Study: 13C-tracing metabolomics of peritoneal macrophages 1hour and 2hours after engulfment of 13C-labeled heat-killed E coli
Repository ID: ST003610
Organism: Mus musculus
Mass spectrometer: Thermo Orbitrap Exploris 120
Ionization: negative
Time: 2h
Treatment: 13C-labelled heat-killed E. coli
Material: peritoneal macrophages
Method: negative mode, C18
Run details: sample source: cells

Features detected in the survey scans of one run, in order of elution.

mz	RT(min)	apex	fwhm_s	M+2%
132.868	3.49	7.0e4	3	-
523.377	3.50	6.5e5	42	-
759.509	3.50	2.0e5	24	-
127.341	3.50	1.5e5	2	-
660.381	3.50	1.3e5	20	-
847.582	3.50	1.2e5	9	-
521.388	3.50	1.1e5	6	-
699.981	3.50	9.2e4	3	-
734.534	3.50	8.5e4	6	-
812.543	3.50	8.5e4	6	-
125.900	3.50	8.2e4	7	-
698.973	3.50	7.9e4	3	-
714.545	3.50	7.6e4	2	-
518.953	3.50	7.2e4	3	-
369.268	3.50	4.2e5	5	-
160.943	3.50	1.4e5	12	-
673.463	3.50	1.2e5	10	-
763.511	3.50	1.0e5	6	-
307.195	3.50	9.6e4	4	-
365.238	3.50	9.2e4	12	-
854.503	3.50	8.2e4	5	-
713.426	3.50	8.1e4	4	-
782.547	3.50	8.0e4	4	-
680.575	3.50	7.2e4	5	-
407.266	3.50	1.2e5	14	-
411.234	3.50	1.2e5	17	-
850.491	3.50	7.3e4	2	-
367.246	3.51	2.1e5	1	-
167.837	3.51	1.0e5	3	-
445.256	3.51	7.9e4	2	-
774.636	3.51	6.8e4	7	-
187.098	3.51	1.3e5	3	-
229.067	3.51	9.7e4	9	-
781.572	3.51	7.9e4	3	-
119.947	3.51	7.6e4	3	-
823.582	3.52	2.0e5	3	-
65.015	3.52	1.1e5	3	-
770.570	3.52	9.4e4	2	-
348.093	3.52	8.6e4	1	-
395.239	3.52	8.0e4	7	-
343.164	3.52	7.0e4	2	-
444.262	3.52	6.8e4	2	-
776.553	3.52	6.2e5	5	-
808.563	3.52	1.3e5	4	-
778.556	3.52	1.1e5	5	-
650.305	3.52	8.1e4	2	-
524.381	3.53	2.0e5	24	-
149.995	3.53	9.0e4	10	-
275.049	3.53	8.6e4	8	-
197.077	3.53	8.1e4	2	-
127.841	3.53	7.2e4	9	-
419.169	3.53	6.6e4	2	-
726.545	3.53	6.6e4	2	-
118.933	3.53	5.5e5	39	-
439.301	3.53	1.4e5	24	-
765.588	3.53	1.3e5	4	-
311.981	3.53	7.8e4	3	-
365.239	3.53	7.6e4	4	-
420.155	3.54	2.3e5	3	-
381.240	3.54	1.4e5	11	-
331.284	3.54	1.2e5	8	-
753.589	3.54	1.0e5	4	-
572.328	3.54	4.7e5	60	-
127.341	3.54	1.4e5	4	-
383.190	3.54	9.6e4	2	-
804.472	3.54	9.1e4	3	-
587.324	3.54	8.8e4	4	-
107.923	3.54	8.0e4	2	-
647.466	3.54	7.8e4	2	-
791.403	3.54	7.3e4	2	-
757.657	3.55	5.3e5	3	19
589.469	3.55	2.7e5	4	-
523.350	3.55	2.1e5	3	-
367.246	3.55	2.0e5	2	-
777.556	3.55	1.6e5	5	-
147.959	3.55	1.5e5	5	-
125.900	3.55	1.3e5	3	-
746.561	3.55	1.1e5	8	-
174.042	3.55	9.3e4	3	-
343.220	3.55	7.6e4	2	-
138.896	3.55	6.9e4	3	-
825.580	3.55	6.6e4	5	-
160.937	3.55	2.2e5	1	-
567.536	3.55	2.2e5	2	-
329.270	3.55	1.9e5	3	-
178.067	3.55	1.4e5	4	-
691.537	3.55	1.3e5	2	-
407.060	3.55	1.1e5	20	-
794.571	3.55	9.4e4	6	-
351.087	3.55	6.7e4	6	-
83.025	3.55	2.8e5	2	-
68.174	3.55	1.4e5	3	-
539.390	3.55	1.3e5	24	-
151.874	3.55	1.2e5	3	-
739.534	3.55	9.4e4	3	-
699.479	3.55	9.3e4	2	-
822.439	3.55	8.5e4	2	-
70.816	3.55	8.1e4	2	-
397.235	3.55	7.2e4	5	-
445.372	3.56	3.9e5	3	-
341.223	3.56	1.8e5	3	-
509.342	3.56	1.7e5	7	-
682.546	3.56	1.5e5	9	-
91.317	3.56	1.4e5	1	-
850.490	3.56	1.2e5	2	-
521.219	3.56	1.0e5	13	-
402.164	3.56	9.5e4	3	-
75.506	3.56	9.3e4	31	-
585.528	3.56	9.0e4	4	-
878.520	3.56	6.5e4	4	-
737.516	3.56	2.1e5	9	-
343.177	3.56	2.1e5	11	-
823.562	3.56	1.8e5	5	-
447.236	3.56	1.7e5	10	-
80.002	3.56	1.7e5	6	-
808.563	3.56	1.4e5	1	-
248.973	3.56	9.9e4	9	-
345.174	3.57	1.2e5	9	-
112.015	3.57	8.2e4	6	-
525.374	3.57	2.5e5	23	-
665.317	3.57	9.1e4	6	-
481.116	3.57	8.2e4	6	-
437.305	3.58	2.5e5	10	-
200.986	3.58	8.4e4	1	-
96.020	3.58	7.3e4	2	-
846.578	3.58	1.6e5	15	-
110.899	3.59	1.6e5	24	-
383.257	3.59	1.6e5	5	-
127.341	3.59	1.4e5	2	-
929.605	3.59	1.3e5	9	-
288.072	3.59	1.0e5	2	-
753.546	3.59	8.9e4	4	-
752.589	3.59	3.8e5	22	-
276.058	3.59	3.5e5	33	-
309.280	3.59	3.4e5	3	-
277.068	3.59	6.7e4	2	-
367.272	3.59	6.3e5	3	-
757.524	3.59	3.2e5	10	-
335.021	3.59	2.4e5	9	-
91.317	3.59	1.7e5	3	-
411.288	3.59	8.9e4	7	-
597.369	3.59	8.8e4	5	-
836.544	3.59	7.6e4	2	-
790.539	3.60	2.4e5	8	-
511.334	3.60	1.2e5	4	-
573.332	3.60	1.0e5	2	-
804.471	3.60	9.8e4	2	-
714.544	3.60	8.5e4	5	-
277.058	3.60	7.8e4	21	-
202.076	3.60	7.7e4	5	-
573.485	3.60	7.6e4	3	-
349.073	3.60	7.0e4	3	-
172.843	3.60	6.9e4	1	-
127.841	3.60	6.9e4	3	-
221.067	3.60	6.8e4	2	-
110.976	3.60	6.8e4	2	-
116.926	3.60	4.5e5	5	-
822.651	3.60	2.9e5	20	-
447.244	3.60	8.0e4	5	-
367.246	3.61	2.2e5	9	-
734.534	3.61	1.3e5	3	-
603.352	3.61	1.3e5	5	-
493.188	3.61	1.1e5	5	-
575.248	3.61	7.6e4	2	-
365.250	3.61	3.5e5	4	-
369.269	3.61	3.5e5	3	-
681.553	3.61	2.7e5	8	-
433.167	3.61	2.6e5	28	-
75.284	3.61	2.5e5	31	-
525.201	3.61	2.2e5	23	-
337.234	3.61	1.9e5	13	-
581.401	3.61	1.3e5	11	-
444.262	3.61	1.1e5	4	-
178.913	3.61	1.0e5	2	-
513.303	3.61	9.6e4	5	-
371.138	3.61	9.2e4	4	-
375.288	3.61	8.6e4	3	-
149.905	3.61	7.9e4	3	-
176.884	3.61	7.1e4	9	-
821.649	3.62	4.4e5	21	-
756.530	3.62	3.6e5	29	-
801.565	3.62	1.3e5	4	-
854.503	3.62	1.3e5	6	-
753.590	3.62	1.2e5	5	-
778.576	3.62	1.0e5	11	-
398.258	3.62	9.6e4	2	-
403.289	3.62	8.0e4	4	-
518.281	3.62	7.5e4	2	-
291.067	3.62	1.1e5	20	-
770.570	3.62	1.0e5	2	-
574.478	3.62	7.6e4	3	-
570.466	3.63	2.1e5	6	-
572.482	3.63	1.8e5	6	-
365.284	3.63	1.3e5	5	-
713.426	3.63	1.0e5	8	-
75.395	3.63	8.8e4	29	-
752.537	3.63	8.6e4	3	-
830.488	3.63	8.6e4	4	-
705.581	3.63	1.4e5	11	-
587.323	3.63	7.8e4	8	-
